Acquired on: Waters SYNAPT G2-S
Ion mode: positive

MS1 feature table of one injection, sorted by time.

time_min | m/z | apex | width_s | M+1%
0.81 | 158.129 | 5.9e3 | 6 | -
0.81 | 459.089 | 5.6e3 | 5 | -
0.81 | 517.094 | 5.5e3 | 4 | -
0.81 | 274.103 | 4.7e3 | 6 | -
0.81 | 165.064 | 4.7e3 | 5 | -
0.81 | 113.071 | 3.9e3 | 5 | -
0.81 | 171.113 | 3.7e3 | 4 | -
0.81 | 201.087 | 3.6e3 | 6 | -
0.81 | 227.091 | 3.6e3 | 4 | -
0.81 | 115.086 | 3.1e3 | 8 | -
0.81 | 282.098 | 2.9e3 | 4 | -
0.81 | 370.073 | 2.8e3 | 7 | -
0.81 | 199.021 | 2.1e3 | 7 | -
0.81 | 218.114 | 1.9e3 | 6 | -
0.81 | 210.076 | 1.5e3 | 8 | -
0.81 | 308.080 | 1.3e3 | 8 | -
0.81 | 344.093 | 1.1e3 | 5 | -
0.84 | 261.094 | 7.9e3 | 5 | -
0.84 | 304.150 | 7.6e3 | 5 | -
0.84 | 430.197 | 6.6e3 | 5 | 33
0.84 | 122.025 | 6.5e3 | 9 | -
0.84 | 398.068 | 4.7e3 | 6 | -
0.84 | 295.129 | 4.6e3 | 5 | -
0.84 | 227.103 | 4.6e3 | 12 | -
0.84 | 243.097 | 4.2e3 | 8 | -
0.84 | 162.056 | 4.0e3 | 5 | -
0.84 | 253.082 | 3.5e3 | 5 | -
0.84 | 166.049 | 3.5e3 | 5 | -
0.84 | 273.144 | 3.4e3 | 6 | -
0.84 | 112.087 | 3.0e3 | 4 | -
0.84 | 231.145 | 3.0e3 | 9 | -
0.84 | 199.108 | 2.8e3 | 5 | -
0.84 | 140.034 | 2.8e3 | 6 | -
0.84 | 326.090 | 2.1e3 | 8 | -
0.84 | 275.160 | 2.0e3 | 7 | -
0.84 | 231.134 | 1.9e3 | 5 | -
0.84 | 415.182 | 1.9e3 | 5 | -
0.84 | 179.081 | 1.8e3 | 10 | -
0.84 | 241.082 | 1.7e3 | 15 | -
0.84 | 268.129 | 1.6e3 | 12 | -
0.84 | 306.155 | 1.6e3 | 11 | -
0.84 | 185.129 | 1.2e3 | 5 | -
0.84 | 290.069 | 9.2e2 | 7 | -
0.84 | 254.103 | 7.5e2 | 11 | -
0.84 | 228.069 | 7.2e2 | 8 | -
0.84 | 387.198 | 6.5e2 | 7 | -
0.84 | 350.180 | 6.4e2 | 10 | -
0.84 | 332.077 | 4.0e2 | 6 | -
0.86 | 474.163 | 8.5e3 | 5 | -
0.86 | 180.052 | 7.2e3 | 4 | -
0.86 | 170.044 | 6.9e3 | 6 | -
0.86 | 399.067 | 5.4e3 | 6 | -
0.86 | 124.039 | 5.4e3 | 4 | -
0.86 | 200.038 | 5.0e3 | 5 | -
0.86 | 218.048 | 4.5e3 | 6 | -
0.86 | 245.150 | 4.3e3 | 5 | -
0.86 | 167.071 | 4.2e3 | 8 | -
0.86 | 208.062 | 4.2e3 | 5 | -
0.86 | 184.060 | 3.9e3 | 8 | -
0.86 | 217.118 | 3.9e3 | 6 | -
0.86 | 420.197 | 3.2e3 | 5 | -
0.86 | 379.045 | 3.1e3 | 6 | -
0.86 | 261.019 | 2.8e3 | 3 | -
0.86 | 275.008 | 2.6e3 | 3 | -
0.86 | 180.113 | 2.5e3 | 5 | -
0.86 | 288.118 | 1.9e3 | 9 | -
0.86 | 220.061 | 1.9e3 | 7 | -
0.86 | 112.039 | 1.9e3 | 14 | -
0.86 | 156.981 | 1.7e3 | 6 | -
0.86 | 221.035 | 1.7e3 | 6 | -
0.86 | 204.086 | 1.6e3 | 6 | -
0.86 | 212.092 | 1.4e3 | 6 | -
0.86 | 355.064 | 1.4e3 | 3 | -
0.86 | 257.113 | 1.4e3 | 18 | -
0.86 | 483.086 | 1.3e3 | 9 | -
0.86 | 401.071 | 1.3e3 | 7 | -
0.86 | 321.050 | 1.1e3 | 3 | -
0.86 | 246.080 | 1.0e3 | 7 | -
0.86 | 203.024 | 1.0e3 | 6 | -
0.86 | 275.124 | 9.9e2 | 7 | -
0.86 | 202.071 | 9.1e2 | 7 | -
0.86 | 287.160 | 8.8e2 | 7 | -
0.86 | 149.061 | 8.6e2 | 9 | -
0.86 | 256.997 | 6.6e2 | 7 | -
0.86 | 135.044 | 5.0e2 | 7 | -
0.88 | 314.123 | 8.4e3 | 8 | -
0.88 | 220.083 | 7.5e3 | 4 | -
0.88 | 164.056 | 6.2e3 | 4 | -
0.88 | 383.095 | 5.1e3 | 4 | -
0.88 | 326.123 | 5.0e3 | 5 | -
0.88 | 191.037 | 3.7e3 | 7 | -
0.88 | 230.187 | 3.3e3 | 4 | -
0.88 | 223.107 | 3.2e3 | 6 | -
0.88 | 528.126 | 2.7e3 | 3 | -
0.88 | 229.032 | 2.2e3 | 5 | -
0.88 | 253.119 | 1.9e3 | 6 | -
0.88 | 198.088 | 1.5e3 | 10 | -
0.88 | 378.139 | 1.4e3 | 6 | -
0.88 | 308.114 | 8.0e2 | 10 | -
0.88 | 453.125 | 6.3e2 | 9 | -
0.88 | 192.066 | 5.6e2 | 8 | -
0.89 | 156.066 | 6.0e3 | 4 | -
0.89 | 225.085 | 4.1e3 | 4 | -
0.89 | 152.034 | 3.0e3 | 3 | -
0.89 | 197.092 | 2.7e3 | 5 | -
0.89 | 212.103 | 2.5e3 | 9 | -
0.89 | 100.076 | 2.4e3 | 7 | -
0.89 | 143.082 | 2.3e3 | 4 | -
0.89 | 347.156 | 2.2e3 | 5 | -
0.89 | 354.079 | 1.9e3 | 4 | -
0.89 | 370.053 | 1.9e3 | 5 | -
0.89 | 332.097 | 1.6e3 | 7 | -
0.89 | 178.048 | 1.1e3 | 5 | -
0.89 | 366.140 | 1.1e3 | 7 | -
0.89 | 118.087 | 9.8e2 | 7 | -
0.89 | 224.104 | 6.6e2 | 10 | -
0.89 | 210.087 | 5.5e2 | 7 | -
0.91 | 289.140 | 8.0e3 | 3 | -
0.91 | 216.033 | 8.0e3 | 4 | -
0.91 | 180.102 | 3.6e3 | 7 | -
0.91 | 214.119 | 3.0e3 | 5 | -
0.91 | 143.034 | 2.0e3 | 6 | -
0.91 | 341.049 | 1.8e3 | 6 | -
0.91 | 195.025 | 1.7e3 | 6 | -
0.91 | 275.072 | 1.4e3 | 7 | -
0.91 | 176.091 | 1.4e3 | 7 | -
0.91 | 226.108 | 1.4e3 | 5 | -
0.91 | 277.085 | 1.4e3 | 6 | -
0.91 | 315.131 | 1.4e3 | 10 | -
0.91 | 349.100 | 1.3e3 | 5 | -
0.91 | 201.124 | 1.2e3 | 3 | -
0.91 | 331.062 | 1.0e3 | 5 | -
0.91 | 359.157 | 7.4e2 | 12 | -
0.91 | 230.046 | 7.3e2 | 7 | -
0.93 | 113.023 | 4.7e3 | 3 | -
0.93 | 293.122 | 3.6e3 | 4 | -
0.93 | 135.055 | 3.5e3 | 5 | -
0.93 | 329.146 | 2.6e3 | 3 | -
0.93 | 287.082 | 2.5e3 | 4 | -
0.93 | 227.139 | 2.3e3 | 7 | -
0.93 | 124.076 | 2.1e3 | 8 | -
0.93 | 223.021 | 2.0e3 | 5 | -
0.93 | 134.081 | 2.0e3 | 5 | -
0.93 | 145.050 | 1.8e3 | 6 | -
0.93 | 141.102 | 1.4e3 | 6 | -
0.93 | 139.087 | 1.2e3 | 3 | -
0.93 | 268.092 | 1.2e3 | 4 | -
0.93 | 319.100 | 1.1e3 | 4 | -
0.93 | 310.100 | 7.8e2 | 7 | -
0.93 | 174.035 | 7.5e2 | 4 | -
0.93 | 247.130 | 6.4e2 | 5 | -
0.93 | 488.178 | 6.4e2 | 6 | -
0.93 | 369.040 | 6.3e2 | 11 | -
0.93 | 214.107 | 6.2e2 | 6 | -
0.95 | 421.084 | 6.0e3 | 5 | 19
0.95 | 229.118 | 5.5e3 | 4 | -
0.95 | 269.111 | 5.5e3 | 4 | -
0.95 | 259.075 | 4.5e3 | 6 | -
0.95 | 286.140 | 4.4e3 | 4 | -
0.95 | 256.093 | 4.1e3 | 9 | -
0.95 | 187.108 | 3.9e3 | 4 | -
0.95 | 158.081 | 2.9e3 | 5 | -
0.95 | 636.084 | 2.8e3 | 3 | -
0.95 | 242.157 | 2.8e3 | 14 | -
0.95 | 349.072 | 2.7e3 | 5 | -
0.95 | 416.155 | 2.6e3 | 5 | -
0.95 | 169.097 | 2.6e3 | 5 | -
0.95 | 183.113 | 2.4e3 | 4 | -
0.95 | 285.086 | 2.3e3 | 4 | -
0.95 | 359.038 | 2.0e3 | 7 | -
0.95 | 242.066 | 2.0e3 | 4 | -
0.95 | 234.064 | 2.0e3 | 3 | -
0.95 | 272.072 | 1.9e3 | 7 | -
0.95 | 339.115 | 1.6e3 | 4 | -
0.95 | 162.077 | 1.5e3 | 8 | -
0.95 | 327.067 | 1.4e3 | 5 | -
0.95 | 243.043 | 1.3e3 | 5 | -
0.95 | 198.124 | 1.2e3 | 5 | -
0.95 | 159.023 | 1.1e3 | 3 | -
0.95 | 188.055 | 1.1e3 | 8 | -
0.95 | 318.077 | 1.0e3 | 5 | -
0.95 | 165.102 | 9.4e2 | 4 | -
0.95 | 506.186 | 8.9e2 | 8 | -
0.95 | 326.074 | 7.5e2 | 6 | -
0.95 | 158.039 | 7.2e2 | 6 | -
0.95 | 358.113 | 6.4e2 | 10 | -
0.95 | 369.044 | 6.3e2 | 8 | -
0.96 | 278.125 | 4.1e3 | 3 | -
0.96 | 289.089 | 3.6e3 | 6 | -
0.96 | 184.108 | 2.2e3 | 5 | -
0.96 | 261.145 | 2.2e3 | 4 | -
0.96 | 228.085 | 2.1e3 | 5 | -
0.96 | 185.042 | 1.7e3 | 8 | -
0.96 | 621.142 | 1.7e3 | 7 | -
0.96 | 361.036 | 1.6e3 | 4 | -
0.96 | 181.097 | 1.4e3 | 16 | -
0.96 | 330.040 | 1.2e3 | 4 | -
0.96 | 296.081 | 1.1e3 | 6 | -
0.96 | 256.079 | 9.6e2 | 5 | -
0.96 | 169.069 | 8.8e2 | 6 | -
